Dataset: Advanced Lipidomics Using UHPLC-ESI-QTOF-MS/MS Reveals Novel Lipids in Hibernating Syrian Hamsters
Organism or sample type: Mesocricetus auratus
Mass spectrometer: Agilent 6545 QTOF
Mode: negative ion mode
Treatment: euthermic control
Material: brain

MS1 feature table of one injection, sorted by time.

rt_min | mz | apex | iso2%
16.25 | 225.993 | 7.6e2 | -
16.26 | 486.972 | 2.2e3 | -
16.26 | 446.961 | 7.9e2 | -
16.27 | 199.097 | 8.4e2 | -
16.27 | 200.947 | 7.4e2 | -
16.29 | 388.028 | 2.3e3 | -
16.29 | 404.970 | 8.6e2 | -
16.29 | 482.316 | 8.1e2 | -
16.31 | 446.967 | 8.4e2 | -
16.34 | 309.172 | 2.0e3 | -
16.36 | 118.040 | 8.9e2 | -
16.37 | 773.004 | 1.2e3 | -
16.39 | 101.001 | 1.3e3 | -
16.40 | 482.297 | 8.4e2 | -
16.40 | 397.225 | 7.6e2 | -
16.41 | 1019.956 | 8.7e2 | -
16.42 | 1004.026 | 1.0e3 | -
16.44 | 567.003 | 7.5e2 | -
16.44 | 181.009 | 7.2e2 | -
16.46 | 446.961 | 8.9e2 | -
16.49 | 180.015 | 8.6e2 | -
16.50 | 704.986 | 9.3e2 | -
16.51 | 101.001 | 1.0e3 | -
16.51 | 472.002 | 1.4e3 | -
16.52 | 430.016 | 9.0e2 | -
16.56 | 771.016 | 1.9e3 | -
16.56 | 591.022 | 7.2e2 | -
16.58 | 940.953 | 1.1e3 | -
16.59 | 446.961 | 9.7e2 | -
16.60 | 872.948 | 8.2e2 | -
16.60 | 417.210 | 7.3e2 | -
16.61 | 327.182 | 1.3e3 | -
16.61 | 194.081 | 7.5e2 | -
16.61 | 610.967 | 1.1e3 | -
16.61 | 207.011 | 7.5e2 | -
16.63 | 677.996 | 8.4e2 | -
16.64 | 402.998 | 1.3e3 | -
16.64 | 552.029 | 9.1e2 | -
16.68 | 857.974 | 7.3e2 | -
16.69 | 389.999 | 1.1e3 | -
